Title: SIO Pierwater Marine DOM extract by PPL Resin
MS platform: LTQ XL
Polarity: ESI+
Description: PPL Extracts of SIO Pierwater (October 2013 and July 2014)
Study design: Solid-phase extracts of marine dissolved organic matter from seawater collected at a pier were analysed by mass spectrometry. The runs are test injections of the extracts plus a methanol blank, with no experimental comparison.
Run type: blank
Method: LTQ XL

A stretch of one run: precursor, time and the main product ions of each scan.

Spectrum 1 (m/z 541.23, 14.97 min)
453.376	14
464.831	16
467.302	19
479.300	18
481.247	19
483.130	20
496.391	17
497.290	77
503.120	16
505.238	40
508.465	26
509.298	100
522.393	26
523.405	50

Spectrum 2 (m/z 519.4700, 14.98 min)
281.139	15
391.362	17
443.295	12
445.324	9
457.437	11
459.244	30
475.211	51
476.457	10
483.407	13
487.342	100
488.259	21
501.446	46
502.272	16
503.193	10

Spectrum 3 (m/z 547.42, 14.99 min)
419.353	17
459.190	10
471.119	24
485.365	14
487.416	14
489.005	58
503.045	100
509.196	9
511.299	13
515.287	70
516.254	18
517.313	11
529.317	52
530.583	10

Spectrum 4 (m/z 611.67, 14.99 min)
355.185	34
356.170	30
499.473	20
534.869	24
537.396	19
549.142	30
552.823	29
561.078	26
566.721	33
575.448	20
579.308	100
580.441	61
593.354	87
594.388	36

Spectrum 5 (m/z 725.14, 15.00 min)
469.189	33
513.240	43
597.251	98
636.483	31
645.498	40
663.689	45
665.528	49
666.822	47
680.454	62
681.350	100
692.502	57
693.503	94
706.437	65
707.475	100

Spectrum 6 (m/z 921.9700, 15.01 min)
497.576	30
707.586	40
730.495	25
793.651	51
826.514	25
845.426	31
863.589	38
884.651	27
885.846	32
889.551	100
895.599	49
903.810	72
904.488	27
905.895	25

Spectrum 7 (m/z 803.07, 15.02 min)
532.261	22
674.682	36
695.524	26
699.390	23
745.271	25
758.268	26
759.339	87
764.590	25
770.816	84
771.621	100
777.726	24
784.481	49
785.636	64
786.742	28

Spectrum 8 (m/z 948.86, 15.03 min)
821.466	62
877.393	45
881.334	46
888.804	40
890.676	41
897.502	59
905.510	43
912.539	47
916.443	79
917.266	100
930.481	55
932.621	53
933.564	49
939.682	55

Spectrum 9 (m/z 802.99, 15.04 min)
671.511	31
707.763	32
715.670	32
728.495	42
741.226	29
759.108	58
766.158	27
767.529	52
770.530	93
771.686	65
773.620	32
781.512	49
785.527	100
792.414	28

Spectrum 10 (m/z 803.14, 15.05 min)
520.401	31
589.299	51
696.725	30
739.619	42
745.422	40
753.444	53
755.783	32
758.429	37
766.977	39
770.426	96
771.542	82
784.656	78
785.564	100
787.066	33

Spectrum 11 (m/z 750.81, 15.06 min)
663.479	14
676.047	18
690.396	31
691.544	17
693.799	16
706.510	19
707.345	28
715.757	15
718.303	88
719.492	100
732.316	29
733.414	65
739.151	21
740.977	16

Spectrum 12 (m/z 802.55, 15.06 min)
529.446	29
634.952	26
674.434	19
726.081	66
738.941	41
741.484	30
743.933	18
758.258	70
759.569	17
770.603	54
772.048	57
784.494	100
785.430	20
793.462	42

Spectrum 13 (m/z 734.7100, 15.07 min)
391.132	25
522.369	33
544.400	26
606.749	27
647.377	34
658.341	28
659.343	31
696.227	42
697.506	25
702.559	100
703.583	58
716.494	50
717.323	45
718.788	32

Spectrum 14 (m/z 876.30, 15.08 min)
437.231	82
485.155	75
547.277	58
755.925	66
763.285	79
787.560	79
788.852	70
832.592	73
839.613	59
844.514	78
850.523	78
857.623	78
858.585	100
859.583	64

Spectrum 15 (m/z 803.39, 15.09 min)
413.468	23
547.420	23
591.135	33
667.791	30
743.600	24
744.727	64
759.171	37
765.167	44
771.609	65
774.137	34
785.442	100
792.678	21
794.061	51
795.107	23

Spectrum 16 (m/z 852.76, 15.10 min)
656.375	31
683.257	44
686.450	37
715.617	46
738.499	46
795.036	54
809.453	55
817.559	33
820.526	99
821.671	100
829.627	32
830.955	37
834.770	40
835.450	34

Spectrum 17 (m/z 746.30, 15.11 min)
359.303	37
525.437	25
582.624	28
617.910	34
685.633	60
701.695	28
702.427	31
710.733	26
713.070	55
714.300	100
724.578	30
727.672	58
728.546	54
729.732	59

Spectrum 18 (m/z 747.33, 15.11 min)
619.384	44
672.660	15
683.467	17
687.440	24
688.841	32
690.346	14
702.643	20
703.564	30
714.433	46
715.494	100
717.335	24
729.438	43
731.081	16
738.987	23

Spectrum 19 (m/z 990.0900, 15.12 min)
551.495	34
730.350	26
767.550	27
770.236	31
882.799	55
885.375	30
901.880	41
914.444	28
935.401	33
957.599	74
958.472	100
959.703	38
972.579	55
981.231	29

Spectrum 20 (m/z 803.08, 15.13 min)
589.480	30
697.428	39
738.733	56
745.684	51
749.414	42
758.458	41
759.684	62
767.520	38
770.420	100
771.604	33
780.492	44
784.213	45
785.343	62
794.781	41

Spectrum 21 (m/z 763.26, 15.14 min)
550.955	19
573.255	20
635.491	38
676.470	20
686.288	18
687.241	36
689.814	43
718.636	32
727.188	23
730.510	44
731.523	100
743.145	35
745.206	95
754.708	33

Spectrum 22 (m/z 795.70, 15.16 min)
580.621	39
581.301	32
675.438	36
681.277	34
718.986	51
731.632	45
732.704	49
733.548	33
738.856	52
751.363	88
763.397	87
773.517	46
777.377	100
780.221	36

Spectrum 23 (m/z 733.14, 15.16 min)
521.132	20
587.371	21
605.415	26
614.885	19
656.102	31
671.461	19
673.394	24
689.613	42
694.590	55
697.411	22
700.699	100
701.544	83
714.427	30
715.528	53

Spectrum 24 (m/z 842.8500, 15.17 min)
629.477	28
630.393	56
767.264	43
769.544	42
782.000	36
793.507	26
798.697	47
806.585	38
810.683	65
811.525	92
812.658	46
825.378	100
827.084	31
831.766	35

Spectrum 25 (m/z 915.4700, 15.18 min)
769.500	45
787.517	40
811.075	33
837.127	52
838.974	50
841.590	35
856.809	49
859.585	46
870.408	62
877.564	70
879.614	41
883.558	100
894.181	53
897.420	71

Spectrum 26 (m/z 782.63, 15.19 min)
491.257	12
614.501	13
654.247	44
706.169	24
733.749	20
738.130	19
744.581	12
746.995	11
750.547	100
751.512	31
754.148	27
758.025	19
764.125	58
765.709	35

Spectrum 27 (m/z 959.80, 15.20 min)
445.010	45
569.453	43
747.440	56
796.892	37
853.018	59
882.972	72
895.703	38
897.548	37
910.045	62
921.192	65
927.483	85
929.530	37
941.707	70
949.345	100

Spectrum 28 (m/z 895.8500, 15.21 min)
467.167	20
683.432	21
767.824	41
799.602	24
819.135	43
821.518	56
857.257	41
859.594	40
863.347	100
864.517	27
866.522	52
874.842	45
877.490	50
878.819	59

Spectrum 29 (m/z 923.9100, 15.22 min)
712.275	68
734.467	34
795.309	52
816.605	37
821.439	34
840.762	42
847.379	47
880.665	65
885.593	41
888.470	62
892.679	33
904.030	43
905.350	66
907.746	100

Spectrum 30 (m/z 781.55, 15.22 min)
554.206	21
591.330	19
653.495	34
705.010	18
721.279	46
722.812	24
734.142	24
737.231	27
745.489	42
749.452	100
754.582	20
763.540	48
764.944	24
766.659	17

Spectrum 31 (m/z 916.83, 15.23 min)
461.652	51
683.085	49
749.254	45
789.501	100
825.959	50
853.431	59
854.073	46
872.675	52
873.463	63
876.531	67
883.627	49
885.481	78
887.310	55
893.928	55

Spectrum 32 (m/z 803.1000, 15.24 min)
590.266	29
613.221	36
654.564	37
675.446	48
729.508	30
758.374	50
759.042	29
766.436	30
770.406	69
771.326	100
784.637	51
785.534	46
786.414	31
792.330	34

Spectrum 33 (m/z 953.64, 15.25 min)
761.271	25
768.858	25
825.690	41
850.823	26
891.625	25
894.767	26
903.695	28
909.498	33
921.554	100
928.224	22
934.513	18
935.480	43
936.750	18
941.373	40

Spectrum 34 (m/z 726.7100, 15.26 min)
343.388	30
471.299	37
598.228	24
599.131	100
639.422	30
641.680	41
650.162	57
651.258	31
655.127	23
681.598	23
688.264	22
694.419	47
695.356	83
697.339	27

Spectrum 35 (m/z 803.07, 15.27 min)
591.224	47
674.478	38
675.569	45
715.094	26
738.907	48
756.378	26
758.801	66
759.574	26
770.299	39
771.477	100
784.732	94
785.701	89
786.628	37
788.130	42

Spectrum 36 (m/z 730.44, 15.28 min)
602.381	69
625.649	46
634.275	30
685.896	33
688.571	34
694.311	31
697.366	36
698.263	100
699.606	34
702.352	29
712.367	67
713.425	39
714.442	69
721.868	48

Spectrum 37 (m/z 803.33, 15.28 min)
591.267	82
675.630	37
715.495	38
727.164	72
738.993	63
744.851	51
759.285	96
770.404	87
771.509	84
774.337	34
782.693	39
784.496	74
785.462	100
787.142	39

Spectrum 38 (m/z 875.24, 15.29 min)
661.086	33
662.976	43
746.850	36
747.594	38
799.056	42
830.650	42
831.549	36
834.893	34
842.728	30
843.669	97
856.715	86
857.631	100
861.544	32
865.863	32

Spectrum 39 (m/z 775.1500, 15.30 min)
562.767	21
647.536	26
699.473	24
714.438	25
715.467	33
730.460	32
731.383	24
736.815	21
742.681	75
743.548	100
745.477	24
756.478	82
757.538	69
760.665	25

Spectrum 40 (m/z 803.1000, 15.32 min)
589.416	27
591.232	24
639.294	26
675.715	24
726.908	30
745.113	36
759.558	22
764.567	30
770.502	48
771.507	96
773.080	24
784.320	75
785.304	100
787.002	39

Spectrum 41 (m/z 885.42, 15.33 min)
756.537	25
757.595	41
759.768	23
788.084	28
821.492	24
830.870	45
840.905	41
841.634	36
849.823	25
853.487	100
855.883	31
866.787	48
867.660	32
876.146	27

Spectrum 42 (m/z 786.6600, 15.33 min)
563.557	30
590.557	25
659.322	31
680.278	30
742.504	31
743.501	45
750.837	39
753.935	50
754.572	98
755.390	88
764.581	44
768.431	100
769.577	52
770.626	56

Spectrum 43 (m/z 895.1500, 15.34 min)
426.287	46
433.354	36
509.240	36
767.758	36
818.763	63
819.620	33
845.548	37
848.602	35
862.801	38
863.580	100
864.913	34
876.623	76
879.648	54
885.098	92

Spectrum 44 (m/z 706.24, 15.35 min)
315.383	14
544.773	16
577.308	14
629.996	15
630.862	23
648.081	22
655.770	16
661.405	43
662.366	22
669.572	23
673.300	72
674.489	100
687.327	21
688.398	71

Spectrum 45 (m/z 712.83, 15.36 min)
584.660	18
599.754	19
636.139	33
650.618	19
651.345	22
668.448	41
669.524	30
674.023	29
677.409	30
680.279	59
681.245	100
694.474	55
695.376	46
696.360	40

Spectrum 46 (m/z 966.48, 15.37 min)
754.104	50
767.470	34
814.388	32
833.701	45
890.386	44
893.889	33
902.821	32
921.815	45
927.891	100
930.274	44
933.673	46
934.729	39
948.435	93
957.203	37

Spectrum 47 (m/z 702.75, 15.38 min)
625.689	27
626.439	24
628.501	19
629.502	22
643.702	22
645.214	28
646.127	21
658.361	24
665.152	19
667.396	27
670.419	68
671.427	100
684.531	52
685.394	46

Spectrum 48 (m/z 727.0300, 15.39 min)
335.217	24
336.353	21
414.326	19
471.137	28
515.267	21
599.279	100
641.355	18
667.439	17
688.266	17
689.368	16
694.521	35
695.438	71
709.401	37
711.806	18

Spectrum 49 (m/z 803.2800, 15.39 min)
589.281	19
591.335	21
675.630	24
738.318	17
742.647	16
759.511	32
765.408	33
767.339	37
770.453	32
771.380	17
773.645	27
784.574	44
785.544	100
786.811	43

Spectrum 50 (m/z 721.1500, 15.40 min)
507.129	34
508.732	29
509.400	25
593.032	27
632.394	26
645.193	42
663.223	41
677.267	53
682.960	72
684.424	46
688.418	40
689.121	100
702.361	59
703.448	67

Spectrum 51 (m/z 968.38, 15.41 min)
661.728	36
756.307	44
777.568	51
853.623	47
875.064	40
883.261	65
932.602	42
935.743	43
936.655	62
939.257	40
946.086	52
947.042	100
951.271	66
953.051	88

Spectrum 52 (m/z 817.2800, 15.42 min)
625.054	23
689.430	43
715.584	31
741.210	32
753.171	35
769.476	22
773.496	24
780.839	45
781.492	22
784.722	56
785.612	100
787.697	29
798.604	38
799.535	84

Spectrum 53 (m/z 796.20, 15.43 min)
405.295	49
667.566	40
735.182	29
738.758	72
754.474	32
758.221	41
763.518	59
764.428	100
772.320	27
777.454	55
778.442	37
779.842	56
782.533	28
787.597	34

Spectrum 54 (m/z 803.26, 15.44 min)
547.539	38
591.249	49
675.466	54
728.670	39
744.341	39
744.992	41
759.098	92
764.458	35
767.430	38
770.404	48
771.480	100
785.144	47
785.829	74
786.505	35

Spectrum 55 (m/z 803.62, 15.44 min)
413.408	100
591.221	9
645.540	6
743.628	12
744.371	10
759.222	9
760.875	7
765.215	12
771.474	24
772.505	12
785.407	13
786.620	13
792.102	13
795.192	7

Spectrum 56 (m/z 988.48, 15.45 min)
860.046	49
890.665	36
909.016	65
911.513	54
926.300	96
944.027	37
949.744	36
951.083	35
952.891	45
955.473	76
956.643	54
957.423	41
967.127	38
970.309	100

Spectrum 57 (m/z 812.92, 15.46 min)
422.365	42
600.414	39
685.500	33
738.372	40
768.293	28
769.691	33
776.587	31
777.365	47
780.495	100
781.499	46
783.393	32
794.478	63
795.528	43
802.051	39

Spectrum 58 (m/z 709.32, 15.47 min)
497.536	35
581.313	18
603.055	24
613.876	16
632.565	17
633.429	52
647.402	25
649.419	21
664.938	59
673.348	29
676.519	22
677.355	100
691.473	45
692.804	33

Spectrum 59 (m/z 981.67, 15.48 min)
558.265	40
755.846	41
789.349	36
894.655	31
904.962	35
908.609	48
911.850	38
921.101	40
922.828	30
936.860	43
948.795	36
949.703	100
965.801	29
969.398	52

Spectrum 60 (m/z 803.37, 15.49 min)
591.194	34
619.488	15
675.456	53
715.587	29
741.639	27
744.981	25
758.959	25
760.494	16
767.289	19
771.268	100
772.729	24
785.419	54
786.998	18
794.073	16
